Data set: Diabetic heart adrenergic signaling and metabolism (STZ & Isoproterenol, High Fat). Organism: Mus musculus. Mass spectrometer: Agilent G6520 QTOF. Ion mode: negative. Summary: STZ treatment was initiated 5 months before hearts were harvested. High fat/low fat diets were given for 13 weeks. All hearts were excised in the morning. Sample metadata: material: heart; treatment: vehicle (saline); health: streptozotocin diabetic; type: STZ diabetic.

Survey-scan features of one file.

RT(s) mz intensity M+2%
834 245.904 2.6e3 -
834 275.936 1.1e3 -
834 365.841 1.0e3 -
834 256.224 8.3e2 -
835 243.907 4.4e3 -
835 227.935 4.2e3 -
835 291.913 2.8e3 -
835 134.887 2.1e3 -
835 436.878 1.5e3 -
835 229.931 1.5e3 -
835 301.868 1.0e3 -
835 191.975 1.0e3 -
835 420.904 9.0e2 -
836 225.941 4.6e3 -
836 189.979 3.2e3 -
836 267.950 2.6e3 -
836 251.977 1.6e3 -
836 211.961 9.0e2 -
836 704.923 8.5e2 -
837 346.973 3.7e3 -
837 209.968 2.9e3 -
837 473.999 2.8e3 -
837 380.921 2.4e3 -
837 511.955 2.3e3 -
837 458.026 2.0e3 -
837 495.980 1.9e3 -
837 533.938 1.7e3 -
837 205.953 1.6e3 -
837 342.965 1.5e3 -
837 965.588 1.3e3 27
837 571.894 1.2e3 -
837 517.960 9.8e2 -
837 549.913 9.6e2 -
837 555.919 8.9e2 -
838 309.017 1.7e3 -
838 136.884 9.7e2 -
839 547.950 1.6e3 -
839 379.924 1.1e3 -
839 585.904 1.1e3 -
839 531.978 9.2e2 -
840 360.985 3.5e3 -
840 488.012 1.4e3 -
840 393.941 1.2e3 -
840 563.931 1.0e3 -
841 509.995 1.9e3 -
841 323.035 1.9e3 -
841 394.935 1.9e3 -
841 539.985 1.9e3 -
842 561.967 1.9e3 -
842 524.012 1.6e3 -
842 545.991 1.2e3 -
843 316.068 2.2e3 -
843 225.972 1.5e3 -
843 221.965 1.4e3 -
843 577.949 1.2e3 -
844 257.921 4.5e3 -
844 575.980 3.1e3 -
844 591.953 2.0e3 -
844 560.007 1.6e3 -
844 554.000 1.5e3 -
844 597.962 1.4e3 -
844 538.025 1.0e3 -
844 629.907 9.3e2 -
845 203.993 4.5e3 -
845 241.951 4.2e3 -
845 219.967 4.0e3 -
845 337.047 3.1e3 -
845 613.932 2.4e3 -
845 464.907 1.8e3 -
845 205.991 1.8e3 -
845 979.606 1.5e3 -
845 480.880 1.2e3 -
845 448.935 1.1e3 -
845 466.902 1.0e3 -
846 259.919 2.3e3 -
846 281.964 2.2e3 -
846 265.992 1.8e3 -
846 282.086 8.6e2 -
846 446.940 8.4e2 -
847 239.956 4.7e3 -
847 257.922 4.6e3 -
847 315.882 9.3e2 -
847 208.011 8.7e2 -
847 313.887 8.6e2 -
847 282.238 8.2e2 -
848 241.949 4.4e3 41
848 223.983 3.4e3 -
848 321.901 2.6e3 -
848 289.950 1.2e3 -
848 437.058 9.7e2 -
848 361.890 9.5e2 -
849 305.926 2.8e3 -
849 297.912 1.3e3 -
849 379.860 1.0e3 -
852 108.895 2.0e3 -
853 207.058 1.7e3 -
853 180.942 8.3e2 -
854 276.841 1.7e3 -
854 489.266 1.1e3 -
855 294.809 1.7e3 -
855 292.815 1.3e3 -
856 154.907 4.0e3 -
856 441.114 2.1e3 -
856 358.783 1.3e3 -
856 260.871 9.6e2 -
857 60.989 1.8e3 -
857 160.052 1.7e3 -
857 110.892 1.4e3 -
858 238.849 1.5e3 -
858 156.904 1.2e3 -
859 419.047 1.8e3 -
860 278.835 1.2e3 -
860 959.937 9.3e2 -
860 188.894 8.8e2 -
861 172.995 8.9e2 -
862 525.041 2.5e3 -
862 523.058 1.7e3 -
862 433.278 1.5e3 -
863 503.254 1.4e3 -
863 274.038 9.7e2 -
863 388.116 8.4e2 -
864 487.081 4.3e3 -
864 635.944 1.6e3 55
864 651.918 1.5e3 -
864 755.997 1.4e3 -
864 653.916 1.1e3 -
864 509.063 9.0e2 -
864 561.012 8.8e2 -
864 463.250 8.3e2 -
865 722.017 2.7e3 -
865 489.257 1.5e3 -
865 345.073 1.1e3 -
865 515.264 1.1e3 -
866 736.008 3.1e3 91
866 720.031 1.4e3 -
866 615.951 1.0e3 -
866 501.246 9.0e2 -
866 488.253 8.8e2 -
866 472.231 8.8e2 -
868 204.902 2.7e3 -
868 145.054 1.1e3 -
870 248.960 9.1e2 -
871 238.849 1.2e3 -
871 582.166 8.2e2 -
872 342.810 9.2e2 -
873 582.172 9.4e2 -
874 443.115 1.3e3 -
874 222.874 1.2e3 -
874 260.868 1.1e3 -
875 253.036 1.4e3 -
875 260.870 9.3e2 -
878 138.933 4.3e3 -
878 292.814 1.0e3 -
879 198.941 8.7e2 -
881 959.942 1.1e3 -
882 210.990 1.0e3 -
890 156.906 9.0e2 -
891 215.019 9.1e2 -
894 399.016 1.7e3 -
895 245.074 3.4e3 -
897 196.018 8.3e2 -
900 154.934 3.5e3 -
901 261.004 1.6e3 -
901 156.904 9.7e2 -
902 154.925 3.2e3 -
902 276.977 2.4e3 -
902 145.051 1.1e3 -
904 215.022 8.6e2 -
907 154.931 3.4e3 -
909 122.960 1.6e3 -
909 116.955 1.2e3 -
911 215.020 1.0e3 -
912 828.962 1.4e3 -
913 249.019 9.7e2 -
915 198.943 1.2e3 -
917 333.101 9.1e2 -
918 272.043 1.3e3 -
918 488.260 1.1e3 -
919 271.092 1.2e3 -
919 208.924 1.1e3 -
920 447.255 9.9e2 -
921 311.083 1.0e3 -
921 249.022 8.9e2 -
922 482.989 2.8e3 -
923 388.112 1.2e3 -
923 280.223 9.6e2 -
924 487.263 2.8e3 -
924 274.040 1.2e3 -
924 503.249 1.1e3 -
925 425.056 1.1e3 -
925 176.033 8.2e2 -
925 581.345 8.1e2 -
932 470.237 1.4e3 -
933 443.114 8.4e2 -
936 182.049 3.8e3 -
936 328.043 3.5e3 -
936 308.060 3.2e3 -
936 122.973 2.3e3 -
936 503.254 1.3e3 -
936 95.956 1.2e3 -
